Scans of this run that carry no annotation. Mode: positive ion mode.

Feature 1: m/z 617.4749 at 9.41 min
299.1852 (23), 301.2008 (58), 302.2056 (11), 331.9429 (10), 359.2097 (91), 360.2116 (18), 361.2255 (156), 362.2292 (35), 393.9618 (20), 415.9630 (10), 455.9824 (13), 475.9877 (16), 477.9857 (24), 540.0035 (72), 557.4528 (163), 558.0150 (21), 558.4554 (64), 559.4586 (11), 614.4479 (31), 614.5340 (10), 615.4584 (121), 617.4750 (999)

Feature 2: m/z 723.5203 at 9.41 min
184.0515 (37), 319.2124 (21), 447.2436 (11), 465.2578 (35), 467.2737 (112), 468.2777 (27), 469.3077 (111), 470.3109 (31), 720.5045 (14), 721.5219 (355), 723.5198 (999)

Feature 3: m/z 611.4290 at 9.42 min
84.9947 (110), 177.1398 (47), 195.1542 (61), 297.1932 (166), 299.1849 (172), 311.1889 (84), 325.2021 (34), 337.1685 (79), 339.1820 (80), 353.1624 (39), 355.1785 (858), 356.1824 (213), 357.1923 (155), 358.1955 (34), 359.2098 (742), 360.2145 (70), 555.4354 (60), 593.4185 (42), 608.4342 (85), 609.4225 (225), 609.5068 (51), 611.4287 (999)

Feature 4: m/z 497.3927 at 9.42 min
109.0354 (6), 109.0715 (7), 119.0566 (5), 131.0568 (7), 133.0733 (9), 145.0747 (7), 147.0903 (10), 175.0905 (7), 191.1209 (5), 227.1686 (5), 309.0927 (12), 365.1601 (10), 494.5714 (5), 497.3929 (999)

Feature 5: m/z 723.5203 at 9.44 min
184.0516 (20), 319.2135 (29), 320.2182 (7), 465.2580 (19), 466.2595 (8), 467.2722 (93), 468.2747 (32), 469.3085 (42), 470.3080 (11), 720.4921 (6), 720.5626 (5), 721.5220 (114), 723.5198 (999)

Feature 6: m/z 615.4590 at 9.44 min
299.1851 (219), 300.1882 (43), 359.2096 (999), 360.2127 (222), 361.2195 (47), 555.4359 (49), 612.5186 (76), 613.4457 (64), 613.5225 (36), 615.4589 (914)

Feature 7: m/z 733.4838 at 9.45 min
182.0351 (37), 184.0508 (134), 321.3018 (66), 339.1818 (999), 340.1845 (207), 341.1906 (42), 361.2643 (74), 383.3588 (34), 417.2690 (102), 428.3673 (90), 465.2554 (31), 467.2722 (70), 704.5011 (129), 730.5098 (68), 731.5023 (74), 731.5480 (85), 733.4846 (965)

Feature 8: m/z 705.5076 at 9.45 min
124.0145 (60), 133.0744 (17), 135.0904 (17), 137.0328 (40), 175.0519 (18), 177.0680 (19), 187.1292 (19), 343.2132 (27), 403.2353 (58), 449.2620 (97), 450.2642 (33), 451.2766 (248), 452.2781 (86), 453.2881 (22), 631.4340 (15), 639.4391 (15), 644.5211 (18), 647.4659 (39), 648.4675 (17), 702.4841 (48), 703.4926 (276), 705.5073 (999)

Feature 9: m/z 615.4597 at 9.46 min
299.1849 (263), 300.1890 (53), 359.2096 (999), 360.2129 (222), 361.2204 (46), 555.4368 (52), 612.5185 (70), 613.4437 (95), 613.5203 (30), 615.4589 (879)

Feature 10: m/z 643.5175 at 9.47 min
133.0735 (42), 245.2090 (39), 256.2478 (36), 262.2378 (590), 263.2404 (122), 280.2491 (247), 281.2520 (58), 354.2032 (49), 357.1931 (39), 385.1908 (59), 387.2052 (76), 500.4795 (999), 501.4825 (357), 502.4872 (83), 518.4898 (970), 519.4929 (364), 520.4991 (116), 581.4512 (44), 625.5048 (47), 640.4448 (211), 640.9443 (72), 641.4446 (318)

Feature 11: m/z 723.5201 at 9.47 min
137.0321 (22), 175.0532 (21), 184.0516 (295), 185.0537 (19), 309.2270 (20), 311.2466 (54), 319.2142 (17), 320.1349 (21), 465.2546 (198), 466.2593 (112), 467.2703 (113), 468.2766 (49), 469.3080 (52), 470.2872 (42), 570.4587 (34), 720.4985 (108), 720.6108 (17), 721.4203 (26), 721.5059 (554), 723.5195 (999)

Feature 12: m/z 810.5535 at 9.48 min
184.0517 (59), 196.0528 (29), 415.3136 (7), 416.3153 (10), 554.3078 (45), 555.3092 (11), 667.6036 (9), 668.6033 (6), 747.4991 (6), 748.5003 (6), 750.5324 (53), 751.5286 (29), 752.5375 (6), 807.5450 (6), 808.5800 (5), 808.6306 (5), 810.5535 (999)

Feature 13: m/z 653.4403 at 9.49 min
293.1753 (33), 337.1664 (408), 338.1696 (82), 339.1786 (27), 353.1984 (22), 397.1910 (554), 398.1940 (115), 399.2056 (60), 514.4955 (21), 532.5046 (21), 593.4174 (267), 594.4216 (116), 595.4239 (31), 650.4825 (19), 650.5358 (23), 651.4653 (30), 653.4395 (999)

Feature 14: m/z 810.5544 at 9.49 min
128.1169 (15), 184.0519 (296), 196.0529 (162), 307.2861 (15), 353.1992 (14), 392.2841 (17), 415.3148 (32), 416.3196 (22), 554.3051 (51), 624.5056 (17), 629.5472 (15), 639.4413 (17), 667.6039 (29), 748.5020 (18), 750.5308 (67), 751.5386 (38), 752.5474 (20), 798.6060 (20), 807.5773 (34), 808.5481 (18), 808.6301 (32), 810.5533 (999)

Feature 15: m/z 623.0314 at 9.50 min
159.0933 (39), 331.9424 (80), 339.1827 (63), 351.9493 (70), 353.9433 (47), 369.1942 (747), 370.1983 (121), 371.2072 (60), 393.9628 (185), 413.9696 (115), 415.9644 (111), 455.9841 (165), 457.9766 (52), 475.9880 (167), 477.9846 (334), 540.0027 (888), 541.0071 (94), 558.0141 (288), 619.4839 (97), 620.4847 (57), 621.4561 (64), 623.0317 (999)

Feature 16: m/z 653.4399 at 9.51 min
175.0885 (24), 207.0801 (25), 293.1751 (42), 337.1668 (645), 338.1707 (144), 353.1993 (30), 397.1908 (779), 398.1940 (218), 399.2028 (60), 593.4165 (185), 594.4205 (75), 653.4397 (999)

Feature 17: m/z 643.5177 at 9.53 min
105.0390 (92), 119.0564 (90), 133.0738 (122), 147.0904 (142), 161.1089 (92), 189.1420 (176), 201.1440 (127), 243.1932 (195), 262.2370 (681), 263.2384 (128), 280.2487 (243), 355.1782 (86), 357.1947 (103), 385.1898 (199), 500.4794 (946), 501.4831 (350), 502.4904 (99), 518.4894 (999), 519.4938 (325), 520.4979 (133), 640.4564 (387), 641.4416 (621)

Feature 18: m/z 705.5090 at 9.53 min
109.0715 (37), 135.0924 (47), 137.0342 (113), 138.0354 (53), 175.0529 (49), 275.1505 (45), 313.1984 (37), 334.3036 (71), 352.3124 (72), 376.3126 (35), 377.1980 (46), 394.3224 (50), 449.2621 (368), 450.2607 (129), 451.2777 (166), 452.2746 (53), 454.2893 (67), 458.3214 (55), 647.4694 (35), 702.4708 (148), 703.4922 (749), 705.5063 (999)

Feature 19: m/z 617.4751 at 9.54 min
301.2010 (52), 302.2049 (12), 333.1934 (8), 357.1948 (7), 358.1968 (9), 359.2088 (19), 361.2258 (130), 362.2292 (26), 393.9633 (10), 415.9675 (7), 455.9827 (7), 475.9899 (9), 477.9867 (13), 502.3095 (9), 540.0032 (34), 557.4528 (209), 558.0134 (10), 558.4558 (85), 559.4583 (13), 614.4424 (49), 615.4556 (74), 617.4753 (999)

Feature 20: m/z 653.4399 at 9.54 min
108.0169 (43), 147.0908 (53), 315.1810 (47), 336.3147 (177), 337.1671 (434), 337.3210 (44), 338.1692 (110), 339.1792 (74), 397.1909 (543), 398.1934 (144), 399.2052 (178), 400.2124 (40), 532.5104 (49), 575.4015 (63), 593.4199 (225), 594.4185 (96), 595.4360 (57), 597.4483 (74), 650.4843 (44), 650.5336 (67), 651.4663 (87), 653.4404 (999)

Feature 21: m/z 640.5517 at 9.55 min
133.0732 (124), 147.0900 (127), 161.1090 (91), 187.1270 (100), 189.1429 (171), 243.1940 (176), 262.2374 (405), 280.2505 (148), 353.1994 (370), 354.2025 (108), 355.1779 (209), 383.2111 (999), 384.2150 (207), 385.1907 (337), 500.4791 (654), 501.4834 (189), 518.4901 (660), 519.4960 (194), 579.4383 (113), 581.4518 (110), 637.4368 (143), 638.4446 (108)

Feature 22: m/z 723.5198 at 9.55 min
137.0329 (42), 175.0536 (22), 184.0515 (76), 307.2108 (18), 313.2611 (75), 314.2660 (24), 367.1767 (22), 381.1938 (13), 383.1738 (20), 391.2533 (16), 447.2443 (29), 465.2547 (312), 466.2594 (104), 467.2726 (155), 468.2735 (54), 469.2989 (25), 571.4703 (14), 605.4496 (13), 703.4977 (18), 720.5059 (80), 721.5067 (226), 723.5188 (999)

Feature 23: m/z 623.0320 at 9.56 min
289.9281 (60), 331.9436 (90), 351.9509 (57), 355.1768 (54), 369.1947 (798), 370.1982 (132), 393.9627 (173), 413.9686 (87), 415.9671 (96), 455.9828 (160), 457.9790 (42), 475.9892 (159), 477.9862 (314), 540.0043 (812), 541.0063 (82), 558.0149 (255), 619.4816 (109), 620.4892 (81), 621.4559 (49), 623.0317 (999)

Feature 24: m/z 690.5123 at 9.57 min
152.0435 (14), 275.1836 (14), 374.2946 (154), 375.2980 (47), 376.3074 (21), 438.2953 (340), 439.2993 (90), 440.2969 (23), 555.4733 (12), 626.5120 (294), 627.5164 (129), 628.5201 (26), 687.4834 (19), 688.4831 (10), 690.5120 (999)

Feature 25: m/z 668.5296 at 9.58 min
90.0041 (35), 108.0170 (208), 334.3002 (74), 352.3111 (999), 353.3149 (247), 398.3007 (43), 416.3122 (374), 417.3152 (94)

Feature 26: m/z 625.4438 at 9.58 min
369.1942 (554), 370.1976 (134), 393.9633 (30), 477.9859 (42), 540.0033 (126), 558.0162 (42), 622.0291 (999), 623.0312 (239), 623.4285 (32), 625.4427 (191)

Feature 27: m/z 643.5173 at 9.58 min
245.2104 (52), 262.2378 (673), 263.2400 (135), 264.2521 (70), 280.2492 (261), 281.2528 (53), 353.1998 (52), 354.2045 (78), 355.1783 (157), 356.1844 (65), 385.2267 (73), 387.2094 (67), 500.4789 (909), 501.4832 (362), 502.4907 (121), 518.4905 (999), 519.4913 (387), 520.5031 (178), 581.4523 (58), 625.5090 (50), 640.4554 (270), 641.4384 (435)

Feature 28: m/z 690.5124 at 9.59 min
152.0427 (16), 275.1844 (16), 374.2946 (179), 375.2976 (50), 376.3104 (23), 438.2953 (390), 439.2992 (106), 440.2962 (25), 451.2768 (16), 555.4724 (13), 626.5132 (312), 627.5164 (141), 628.5203 (26), 687.4865 (13), 690.5120 (999)

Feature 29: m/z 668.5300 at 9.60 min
90.0040 (35), 108.0171 (197), 137.0330 (37), 334.2993 (73), 352.3109 (999), 353.3145 (256), 398.3024 (50), 416.3116 (325), 417.3158 (85)

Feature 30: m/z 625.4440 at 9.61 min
369.1948 (355), 370.1984 (93), 477.9840 (51), 540.0036 (126), 558.0154 (47), 622.0291 (999), 623.0325 (239), 625.4443 (128)

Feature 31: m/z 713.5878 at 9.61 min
108.0176 (303), 137.0326 (40), 184.0523 (259), 332.2824 (100), 334.2972 (84), 349.1863 (42), 350.2988 (58), 352.3118 (999), 353.3135 (244), 354.3159 (39), 392.3073 (109), 396.2902 (42), 398.3017 (62), 414.2940 (52), 416.3115 (616), 417.3171 (173), 418.3105 (53), 438.2988 (50), 456.3106 (42), 657.4754 (52), 710.5237 (75), 711.5174 (100)

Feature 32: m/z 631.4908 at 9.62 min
147.0912 (7), 237.0929 (74), 238.0965 (7), 307.1919 (8), 317.1985 (7), 325.2021 (117), 326.2063 (27), 327.2183 (19), 359.2124 (7), 373.1929 (15), 373.2248 (22), 375.2072 (9), 375.2404 (10), 377.2212 (10), 569.4290 (7), 571.4683 (176), 572.4722 (71), 573.4703 (16), 615.4594 (15), 628.4596 (33), 629.4629 (144), 631.4904 (999)

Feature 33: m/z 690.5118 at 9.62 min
327.2216 (18), 357.2300 (28), 374.2946 (191), 375.2971 (36), 376.3068 (17), 377.2014 (18), 385.2269 (51), 438.2956 (343), 439.2975 (95), 440.2968 (27), 449.2629 (24), 451.2779 (97), 619.4346 (17), 626.5122 (283), 627.4548 (17), 627.5175 (110), 628.5198 (27), 630.5430 (76), 631.4956 (19), 687.4830 (125), 688.4908 (92), 690.5112 (999)

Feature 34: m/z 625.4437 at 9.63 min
351.1832 (35), 369.1944 (814), 370.1978 (186), 393.9647 (37), 477.9856 (56), 540.0036 (136), 558.0141 (39), 622.0289 (999), 623.0319 (242), 623.4282 (39), 625.4442 (374)

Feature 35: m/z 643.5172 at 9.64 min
133.0731 (60), 262.2377 (697), 263.2406 (112), 264.2527 (149), 280.2494 (297), 353.1974 (237), 354.2012 (259), 355.2055 (60), 357.1935 (102), 385.2270 (70), 500.4791 (999), 501.4823 (360), 502.4926 (175), 518.4908 (976), 519.4930 (378), 520.5035 (228), 580.4395 (57), 581.4525 (117), 583.4342 (110), 585.4451 (75), 640.4547 (954), 641.4630 (612)

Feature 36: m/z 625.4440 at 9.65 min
351.1833 (47), 369.1947 (999), 370.1974 (251), 371.2032 (43), 475.9888 (33), 477.9854 (50), 540.0041 (138), 558.0148 (48), 622.0287 (941), 623.0318 (232), 623.4281 (48), 625.4434 (396)

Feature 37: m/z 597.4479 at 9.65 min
133.0741 (11), 285.2039 (12), 323.1878 (10), 325.2025 (8), 337.1672 (9), 338.1710 (11), 339.1827 (97), 340.1859 (31), 341.1985 (181), 342.2053 (37), 343.2134 (94), 344.2185 (20), 345.2297 (83), 346.2331 (16), 457.3542 (8), 537.4246 (95), 538.4261 (33), 539.4202 (7), 579.4338 (15), 594.4250 (13), 595.4313 (177), 597.4478 (999)

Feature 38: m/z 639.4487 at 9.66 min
119.0564 (27), 262.2377 (166), 280.2500 (55), 309.2056 (36), 325.2037 (48), 353.1997 (404), 354.2031 (98), 357.1952 (26), 383.2098 (86), 383.2420 (36), 385.2265 (69), 500.4775 (288), 501.4808 (52), 518.4915 (248), 519.4962 (39), 579.4377 (74), 580.4431 (31), 581.4506 (103), 582.4529 (39), 636.5204 (44), 637.4391 (140), 639.4498 (999)

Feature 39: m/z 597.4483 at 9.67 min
121.0727 (5), 159.0925 (5), 285.2053 (15), 339.1834 (47), 340.1866 (8), 341.1982 (145), 342.2010 (35), 343.2138 (56), 344.2184 (13), 345.2301 (89), 346.2335 (19), 537.4256 (112), 538.4278 (44), 539.4301 (8), 553.4537 (7), 579.4371 (7), 594.4231 (9), 595.4329 (92), 597.4479 (999)

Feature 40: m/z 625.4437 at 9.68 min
339.1822 (68), 369.1942 (168), 370.1977 (38), 477.9837 (44), 540.0031 (115), 558.0151 (45), 622.0287 (999), 623.0314 (236), 623.4295 (31), 625.4438 (244)

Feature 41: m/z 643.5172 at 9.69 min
262.2374 (444), 263.2397 (84), 264.2519 (164), 280.2490 (211), 325.2043 (82), 353.1990 (140), 354.2024 (136), 385.2273 (194), 417.3029 (59), 500.4782 (601), 501.4831 (221), 502.4909 (251), 503.4987 (60), 518.4894 (623), 519.4941 (277), 520.5057 (258), 521.5065 (66), 581.4526 (222), 582.4588 (89), 583.4633 (58), 640.4615 (670), 641.4736 (999)

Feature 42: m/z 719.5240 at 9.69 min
184.0513 (50), 334.3035 (9), 336.3164 (15), 398.3001 (9), 400.3152 (17), 438.2972 (11), 449.2596 (30), 450.2636 (11), 451.2772 (212), 452.2805 (65), 453.2809 (17), 463.2398 (15), 465.2559 (154), 466.2609 (45), 467.2707 (19), 573.4476 (22), 574.4521 (9), 645.4523 (15), 716.4813 (17), 716.5262 (25), 717.5091 (217), 719.5240 (999)

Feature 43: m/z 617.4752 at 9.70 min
301.2014 (90), 302.2043 (19), 319.2148 (9), 359.2094 (33), 361.2255 (281), 362.2290 (60), 455.9825 (9), 475.9906 (8), 477.9830 (20), 540.0045 (44), 555.4361 (9), 557.4521 (179), 558.0163 (11), 558.4550 (70), 559.4574 (11), 614.4512 (16), 615.4596 (123), 617.4752 (999)

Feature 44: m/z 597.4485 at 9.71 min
147.0912 (12), 277.1642 (13), 339.1816 (83), 340.1907 (17), 341.1981 (385), 342.2015 (85), 343.2133 (160), 344.2148 (25), 345.2289 (25), 369.1936 (15), 537.4236 (17), 594.4197 (14), 595.4317 (245), 597.4479 (999)

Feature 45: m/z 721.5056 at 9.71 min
135.0906 (5), 137.0326 (7), 184.0510 (23), 336.3149 (17), 337.3172 (5), 400.3175 (14), 411.2093 (15), 449.2625 (7), 451.2768 (35), 452.2815 (12), 463.2394 (11), 465.2549 (161), 466.2596 (46), 467.2652 (9), 573.4449 (10), 718.5135 (57), 719.5217 (166), 721.5041 (999)

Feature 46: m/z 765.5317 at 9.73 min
184.0518 (24), 301.2030 (11), 353.1986 (67), 354.2017 (24), 361.2256 (26), 362.2245 (6), 433.2662 (22), 434.2682 (12), 449.2631 (43), 450.2628 (9), 509.2841 (82), 510.2856 (17), 511.3221 (18), 512.3271 (11), 705.5078 (125), 706.5140 (70), 707.5167 (19), 709.5249 (5), 763.5076 (65), 765.5314 (999)

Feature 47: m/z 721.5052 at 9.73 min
109.0704 (13), 135.0882 (22), 137.0329 (32), 159.0947 (13), 175.0518 (21), 184.0507 (49), 336.3168 (14), 411.2113 (18), 433.2604 (15), 451.2810 (19), 452.2805 (12), 463.2417 (79), 464.2426 (26), 465.2586 (209), 466.2590 (74), 467.2670 (33), 569.4534 (26), 571.4671 (47), 659.4780 (12), 718.5085 (50), 719.5110 (157), 721.5037 (999)

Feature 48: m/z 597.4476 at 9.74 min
119.0572 (21), 133.0746 (19), 145.0747 (24), 323.1875 (18), 339.1826 (201), 340.1862 (32), 341.1982 (418), 342.2021 (99), 343.2134 (311), 344.2170 (63), 345.2293 (43), 348.2757 (19), 369.1952 (86), 370.1944 (20), 371.2114 (23), 537.4232 (21), 539.4094 (19), 579.4376 (22), 581.4507 (20), 594.4148 (85), 595.4324 (545), 597.4478 (999)

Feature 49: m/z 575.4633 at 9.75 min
105.0396 (14), 123.0876 (15), 133.0733 (20), 141.0258 (38), 145.0749 (13), 159.0935 (17), 175.1267 (17), 266.2725 (14), 317.1610 (24), 317.1975 (100), 318.1983 (24), 319.2129 (183), 320.2154 (27), 321.1693 (13), 323.1866 (214), 324.1894 (34), 325.2009 (53), 457.3945 (21), 572.4341 (58), 573.4460 (420), 575.4626 (999)

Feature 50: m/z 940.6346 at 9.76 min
104.0761 (79), 132.0740 (48), 314.0868 (94), 544.3619 (741), 545.3634 (274), 546.3693 (47), 562.3726 (226), 563.3776 (81), 564.3735 (25), 940.6339 (999)

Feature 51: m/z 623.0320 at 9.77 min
289.9295 (61), 331.9424 (71), 351.9508 (55), 367.1793 (72), 369.1943 (200), 370.1977 (40), 371.2097 (59), 393.9636 (132), 413.9709 (99), 415.9661 (100), 455.9816 (150), 457.9777 (42), 475.9901 (153), 477.9853 (269), 478.9807 (39), 540.0042 (770), 541.0067 (80), 558.0157 (259), 619.4827 (79), 620.4831 (95), 621.4503 (78), 623.0322 (999)

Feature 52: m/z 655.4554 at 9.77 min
295.1917 (38), 339.1822 (485), 340.1854 (94), 341.1946 (34), 351.1819 (33), 355.2151 (36), 397.1909 (38), 397.2270 (34), 399.2072 (577), 400.2125 (144), 401.2206 (82), 403.2392 (37), 532.5060 (38), 593.4171 (42), 594.4265 (34), 595.4312 (143), 596.4340 (70), 597.4495 (76), 652.4642 (36), 652.5286 (38), 653.4404 (209), 655.4548 (999)

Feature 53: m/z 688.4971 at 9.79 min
234.1282 (42), 368.2469 (197), 369.2485 (48), 432.2481 (999), 433.2526 (298), 434.2483 (74), 624.4926 (46), 685.4964 (57), 686.4950 (32), 688.4953 (216)

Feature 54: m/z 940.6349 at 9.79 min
104.0764 (80), 132.0748 (46), 314.0873 (111), 544.3617 (686), 545.3629 (256), 546.3675 (50), 562.3730 (240), 563.3762 (80), 629.2250 (49), 630.2242 (25), 940.6340 (999)

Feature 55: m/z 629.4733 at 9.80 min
84.9948 (44), 175.0872 (59), 311.2142 (47), 323.1874 (68), 325.2007 (75), 329.2359 (49), 339.1843 (46), 341.1968 (42), 357.2037 (43), 369.1964 (56), 370.2024 (68), 371.2103 (255), 372.2110 (53), 373.2249 (593), 374.2299 (129), 375.2365 (92), 571.4631 (79), 626.4489 (268), 626.5356 (331), 627.4564 (894), 627.5319 (164), 629.4720 (999)

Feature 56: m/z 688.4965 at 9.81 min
166.0604 (53), 234.1285 (81), 368.2462 (349), 369.2518 (112), 432.2478 (999), 433.2522 (263), 434.2509 (76), 624.4949 (266), 625.4963 (108), 626.5049 (41), 685.4792 (123), 686.4972 (71), 688.4954 (981)

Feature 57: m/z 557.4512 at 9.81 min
105.0390 (26), 107.0548 (22), 123.0897 (35), 133.0743 (25), 135.0894 (24), 139.0482 (47), 145.0746 (28), 147.0910 (60), 157.0772 (25), 159.0926 (23), 165.1043 (23), 173.1105 (23), 299.1849 (161), 300.1871 (25), 301.1651 (22), 301.2005 (103), 303.1792 (30), 303.2178 (106), 329.2331 (41), 554.4251 (45), 555.4346 (238), 557.4517 (999)

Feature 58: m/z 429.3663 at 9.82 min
135.0538 (50), 137.0693 (53), 149.0702 (136), 159.0916 (36), 163.0878 (186), 165.0672 (999), 166.0711 (127), 175.0889 (59), 177.0684 (176), 187.0895 (33), 191.0849 (175), 201.1066 (58), 205.1022 (165), 219.1197 (84), 233.1355 (47), 429.3654 (128)

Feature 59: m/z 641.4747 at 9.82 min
280.2497 (57), 325.2014 (76), 334.3007 (65), 339.2895 (90), 353.1984 (104), 355.1782 (390), 356.1853 (102), 383.2114 (85), 385.1897 (63), 385.2269 (253), 386.2291 (76), 387.2036 (70), 500.4784 (113), 502.4957 (75), 518.4887 (93), 579.4376 (82), 581.4549 (138), 582.4543 (65), 638.4744 (120), 638.5350 (86), 639.4579 (805), 641.4743 (999)

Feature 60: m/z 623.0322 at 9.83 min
84.9939 (50), 289.9293 (58), 331.9421 (96), 351.9507 (64), 353.9456 (44), 367.1783 (133), 369.1937 (318), 370.1970 (56), 371.2094 (71), 393.9608 (163), 413.9694 (136), 415.9660 (117), 455.9809 (147), 475.9893 (142), 477.9854 (315), 540.0036 (862), 541.0052 (85), 558.0157 (264), 619.4854 (57), 620.4690 (97), 621.4817 (148), 623.0315 (999)

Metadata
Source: Sarcophyton glaucum
MS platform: maXis
Preparation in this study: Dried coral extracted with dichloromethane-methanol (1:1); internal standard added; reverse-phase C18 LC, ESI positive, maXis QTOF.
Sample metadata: genotype: clade F; material: soft coral tissue, dried; extract: dichloromethane-methanol (1:1); method: C18 reverse phase, ESI positive, maXis; latitude and longitude as deposited: 7.27 N, 134.53 E
Project: Sarcophyton coral samples from Palau
Keywords: coral
Accession: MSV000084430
